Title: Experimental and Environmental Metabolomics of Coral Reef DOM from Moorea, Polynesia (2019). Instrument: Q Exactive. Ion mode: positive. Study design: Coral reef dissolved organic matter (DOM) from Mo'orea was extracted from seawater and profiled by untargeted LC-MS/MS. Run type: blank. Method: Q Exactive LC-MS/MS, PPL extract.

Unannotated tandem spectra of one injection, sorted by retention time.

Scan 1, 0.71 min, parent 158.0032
#mass	int
78.9973	18
84.9599	16
97.0077	49
102.9703	3
106.9920	88
125.0026	100
158.0031	3

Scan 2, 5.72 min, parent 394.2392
#mass	int
89.0598	11
195.1228	12
296.3020	5
349.1813	100

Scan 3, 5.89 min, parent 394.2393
#mass	int
89.0599	18
133.0860	9
195.1229	15
349.1811	100

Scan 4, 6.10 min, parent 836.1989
#mass	int
91.0575	100
91.8872	7
93.0371	6
149.0449	41
167.0558	56
221.0860	8
223.0642	18
225.0426	27
227.0219	8
239.0949	18
281.0526	12
285.0098	40
299.0620	74
344.9763	11
355.0702	65
359.0299	34
371.1027	14
373.0793	6
400.9836	7
415.0359	15
418.9956	66
421.7492	5
429.0888	16
460.9495	6
475.0032	14
489.0552	20
505.0818	7
507.4388	6
563.0718	13
729.1934	6
792.8199	6

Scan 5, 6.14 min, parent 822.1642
#mass	int
75.0265	6
91.0574	100
91.8904	13
149.0158	7
149.0452	24
167.0555	40
223.0648	9
225.0435	15
239.0953	16
285.0113	10
299.0620	22
300.0638	7
342.7428	8
344.9776	42
345.9769	12
346.9733	18
355.0716	17
356.0725	7
357.0657	10
359.0298	10
400.9844	14
402.9814	11
415.0371	23
416.0368	16
417.0352	24
418.9958	40
419.9958	18
420.9929	42
460.9512	12
478.9617	7
489.0550	16
490.0583	10
491.0546	22
530.1018	7
534.9701	9
608.9867	7

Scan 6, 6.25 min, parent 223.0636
#mass	int
85.0764	3
95.0608	4
110.0708	4
112.0863	3
114.1031	5
117.0526	3
136.0876	7
138.1030	4
149.0232	6
150.0084	3
177.1136	5
180.0990	3
189.9927	4
195.1248	4
207.0332	12
209.0108	4
223.0641	100

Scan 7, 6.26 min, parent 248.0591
#mass	int
91.8879	10
124.0873	13
137.0822	42
161.0824	91
175.0983	7
179.0932	49
181.1881	5
202.1092	16
207.0872	8
220.1197	35
225.0431	100
227.0225	21

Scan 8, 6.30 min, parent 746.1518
#mass	int
91.0574	59
91.8893	8
149.0448	17
167.0561	23
188.0090	4
223.0639	93
225.0432	85
227.0229	22
239.0958	11
281.0508	13
283.0306	9
285.2534	5
297.0826	14
299.0283	5
299.0622	100
344.9772	50
355.0699	11
400.9869	13
415.0363	59
418.9964	71
433.0499	10
489.0561	64

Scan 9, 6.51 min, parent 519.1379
#mass	int
82.9173	3
91.0573	18
118.0366	4
123.1668	3
149.0446	20
167.0557	33
223.0651	5
225.0420	5
239.0947	10
281.0513	13
283.0299	8
299.0622	100
299.0900	3
344.9775	25
359.0293	7
415.0385	14

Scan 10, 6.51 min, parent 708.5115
#mass	int
327.0783	11
383.1413	29
439.2036	53
495.2665	100
551.3288	48
607.3922	52
663.4543	43

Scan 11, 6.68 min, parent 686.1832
#mass	int
91.0575	29
167.0556	4
223.0639	45
225.0432	39
227.0224	8
268.9787	6
281.0513	11
283.0306	7
285.0100	27
297.0829	12
299.0620	100
303.0206	4
355.0703	93
359.0289	14
371.1017	12
373.0809	11
429.0890	12

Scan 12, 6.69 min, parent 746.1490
#mass	int
75.0266	3
91.0575	62
91.8883	6
114.0742	2
141.1168	2
149.0452	10
167.0555	11
175.1659	2
185.1282	2
223.0640	52
225.0434	49
227.0224	12
239.0954	7
281.0507	13
283.0309	7
285.0097	9
297.0827	6
299.0622	100
326.9662	3
341.0178	3
342.9955	3
344.9767	57
355.0703	22
359.0298	20
368.3951	3
399.0089	3
400.9843	10
415.0374	92
418.9957	64
431.0685	7
433.0498	5
489.0555	45

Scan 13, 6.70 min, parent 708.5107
#mass	int
218.7801	5
250.3142	5
327.0779	13
383.1408	39
408.1707	5
439.2039	67
495.2661	100
551.3283	59
607.3908	70
663.4542	58

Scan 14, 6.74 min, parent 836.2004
#mass	int
91.0575	53
101.8810	2
149.0451	16
167.0555	30
177.2292	2
221.0842	3
222.9658	3
223.0638	71
225.0432	55
227.0228	9
237.0800	4
239.0956	11
268.9776	7
281.0514	11
283.0326	6
285.0095	30
299.0620	100
324.9876	3
341.0189	11
342.9974	8
344.9774	8
355.0703	51
359.0288	83
361.0310	2
373.0826	6
401.1642	3
415.0391	8
418.9963	6
429.0886	54
475.0035	3
503.1093	4

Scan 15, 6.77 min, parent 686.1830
#mass	int
91.0575	27
149.0452	2
167.0555	4
223.0639	50
225.0432	38
227.0224	9
268.9786	7
281.0511	12
283.0306	7
285.0099	27
297.0828	14
299.0620	100
303.0206	3
355.0703	99
359.0289	16
371.1015	14
373.0812	12
429.0890	15

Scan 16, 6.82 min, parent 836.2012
#mass	int
91.0575	89
96.0838	3
149.0454	20
167.0558	33
223.0640	53
225.0430	36
227.0229	7
239.0954	15
268.9788	8
281.0514	13
282.0508	4
283.0312	6
285.0097	30
287.0082	5
299.0623	100
300.0626	8
301.0618	8
303.0199	7
332.8016	5
341.0163	7
342.9971	5
344.9764	8
355.0704	64
356.0722	9
357.0679	12
359.0289	78
360.0307	8
361.0285	7
415.0372	14
418.9953	11
429.0892	52
430.0959	5
503.1061	5
662.0010	4

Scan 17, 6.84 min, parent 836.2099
#mass	int
91.0575	93
149.0454	17
167.0555	35
221.0836	7
223.0642	46
225.0428	32
226.0420	6
236.8982	5
239.0956	9
281.0523	12
285.0101	45
286.0105	9
287.0067	7
299.0614	100
300.0620	15
301.0590	14
303.0192	11
324.9892	7
342.9969	6
344.9774	7
355.0710	81
356.0724	26
357.0674	33
359.0295	78
360.0313	13
361.0263	15
371.1028	16
373.0801	9
415.0355	11
418.9964	21
429.0887	54
431.0872	18
475.0082	7
489.0576	13
491.1122	6
503.1114	7

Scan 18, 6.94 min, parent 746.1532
#mass	int
91.0575	88
91.1257	5
149.0453	10
167.0555	21
223.0638	56
225.0430	75
227.0222	17
239.0957	16
276.7691	4
281.0515	16
283.0307	8
285.0106	11
297.0821	12
299.0619	100
344.9769	72
355.0705	31
359.0284	19
373.0796	5
399.0930	5
400.9861	13
414.0923	4
415.0377	99
418.9952	66
433.0443	5
489.0550	54
642.4780	4

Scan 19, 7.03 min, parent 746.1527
#mass	int
79.0355	4
91.0576	85
103.0874	4
149.0451	14
167.0562	19
192.1973	4
223.0639	75
225.0432	63
227.0222	15
239.0959	12
281.0518	12
283.0309	6
285.0097	11
297.0830	8
299.0622	94
326.9669	8
341.0158	5
344.9770	76
355.0704	30
359.0291	41
373.0783	6
400.9842	13
415.0378	100
418.9951	67
431.0667	8
489.0562	60
507.0684	6
597.1335	5
653.6760	4

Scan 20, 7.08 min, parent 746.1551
#mass	int
91.0575	78
149.0452	21
167.0556	35
221.0850	11
223.0640	78
225.0437	69
227.0224	10
239.0957	20
240.0965	8
281.0517	14
285.0090	9
297.0827	9
299.0620	100
300.0624	15
344.9765	68
355.0698	18
359.0274	9
400.9871	17
415.0365	89
418.9961	80
419.9959	12
420.9944	19
489.0558	60
491.0546	13
614.5258	7

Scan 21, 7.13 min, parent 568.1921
#mass	int
91.0575	38
149.0450	10
163.0602	2
167.0556	18
181.0712	3
223.0640	33
225.0432	16
227.0225	3
237.0796	81
239.0949	5
268.9785	7
281.0513	11
283.0311	5
285.0100	29
297.0826	6
299.0621	100
303.0208	4
344.9771	10
355.0704	73
359.0289	14
371.1017	24
373.0812	8
415.0372	12
429.0899	3
503.1091	4

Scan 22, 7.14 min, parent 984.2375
#mass	int
75.0265	8
91.0574	100
91.8880	18
114.0727	7
149.0452	43
167.0556	60
220.8765	7
221.0852	9
223.0641	25
225.0434	27
239.0948	22
281.0505	12
285.0094	35
299.0623	56
303.9738	8
342.9969	9
343.8735	7
344.9784	29
355.0707	64
359.0284	58
371.1016	12
412.9905	8
415.0374	20
418.9957	49
429.0880	12
460.9494	9
473.0020	8
475.0009	18
489.0527	14
493.0163	9
510.2486	7
514.9463	7
563.0713	11
657.1938	8
743.1815	8
791.6451	9

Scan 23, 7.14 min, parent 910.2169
#mass	int
91.0575	78
100.8819	3
149.0450	21
167.0555	35
223.0639	12
225.0438	17
227.0209	6
239.0953	13
268.9787	11
281.0522	11
283.0293	4
285.0101	53
286.0108	5
297.0847	4
299.0620	71
303.0202	9
324.9877	7
341.0189	7
342.9981	7
344.9769	13
355.0705	100
357.0664	7
359.0293	73
371.1018	23
373.0813	9
400.9859	3
415.0385	15
418.9954	22
429.0904	26
475.0011	7
611.6284	4
622.2310	4
751.6604	4

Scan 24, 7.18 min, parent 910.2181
#mass	int
91.0575	82
91.8860	4
93.0371	5
149.0453	25
167.0556	36
221.0846	7
223.0635	19
225.0440	20
227.0236	8
239.0959	14
268.9799	12
281.0527	14
283.0319	5
285.0099	61
299.0620	84
299.0928	5
303.0208	9
324.9876	6
341.0206	11
344.9767	20
355.0706	100
356.0736	4
359.0291	71
359.0714	5
371.1017	21
373.0824	12
400.9858	4
415.0369	20
418.9961	29
429.0879	26
475.0032	9
489.0592	9
517.7109	4
563.0746	7

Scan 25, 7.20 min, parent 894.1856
#mass	int
91.0574	86
91.8880	8
122.0914	5
149.0453	24
167.0553	36
223.0643	27
225.0437	28
227.0222	7
243.8123	6
268.9803	12
281.0515	14
285.0102	42
299.0624	76
303.0215	12
344.9775	27
355.0701	100
359.0297	39
371.1032	16
373.0772	7
400.9865	16
415.0384	30
418.9964	93
429.0904	6
475.0061	16
480.5524	6
485.3036	6
489.0548	34
563.0732	11
695.4658	6

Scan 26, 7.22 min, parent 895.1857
#mass	int
91.0576	100
91.8910	9
149.0453	37
167.0558	40
168.0562	7
185.0433	5
223.0642	19
225.0434	28
226.0417	6
239.0950	6
268.9799	9
285.0108	30
286.0117	15
299.0625	59
300.0637	24
344.9766	11
345.9776	6
355.0710	50
356.0726	36
359.0293	32
360.0291	14
371.1057	6
400.9853	9
415.0398	12
416.0403	6
418.9966	53
419.9966	43
429.0900	8
430.0911	6
475.0043	10
476.0053	17
489.0540	10
490.0551	15
655.1107	5
668.1891	6
756.9456	6

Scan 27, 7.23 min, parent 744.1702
#mass	int
75.0265	2
91.0574	80
114.0736	3
149.0452	38
167.0556	69
221.0847	24
223.0640	7
225.0431	23
227.0216	5
239.0952	75
268.9785	5
281.0513	15
283.0308	8
285.0099	17
299.0271	2
299.0621	100
299.0981	2
303.0202	3
344.9761	18
355.0304	2
355.0708	30
359.0287	6
373.0813	3
400.9839	18
402.9641	6
415.0370	20
418.9959	90
419.9987	2
460.9534	17
478.9623	9
489.0558	44
534.9710	21
549.0224	6
552.9837	5
623.0392	3
711.1149	2

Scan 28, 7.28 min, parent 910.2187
#mass	int
91.0575	100
99.0068	4
114.0734	6
149.0452	38
167.0554	74
221.0846	9
223.0640	23
225.0425	20
227.0243	5
239.0947	22
281.0521	10
283.0294	5
285.0108	34
299.0617	60
341.0179	8
342.9975	5
344.9775	33
355.0704	60
359.0288	58
371.1014	11
373.0817	8
400.9860	10
415.0361	28
418.9953	71
429.0898	10
440.0973	4
475.0021	23
489.0583	17
493.0150	6
521.7410	4
549.0247	4
563.0736	12
603.4526	5

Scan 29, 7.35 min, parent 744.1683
#mass	int
75.0262	5
77.0938	5
91.0575	81
91.8892	12
91.9777	4
149.0453	45
156.0697	5
167.0556	72
221.0845	25
223.0637	7
225.0433	18
227.0224	6
239.0951	62
281.0518	16
283.0300	9
285.0107	23
299.0618	100
326.9654	6
344.9759	20
355.0698	31
359.0273	25
371.1126	5
400.9861	17
415.0375	11
418.9957	98
429.0907	9
460.9540	15
489.0555	42
507.0814	5
517.2072	6
534.9678	24

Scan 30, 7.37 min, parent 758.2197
#mass	int
85.0615	3
91.0575	24
149.0448	12
149.1445	4
167.0559	28
221.0854	6
225.0436	15
230.1828	5
239.0966	18
268.9797	5
281.0522	11
283.0323	4
285.0093	9
299.0623	100
344.9776	13
355.0714	17
359.0281	32
415.0383	13
429.0888	12
558.8682	4
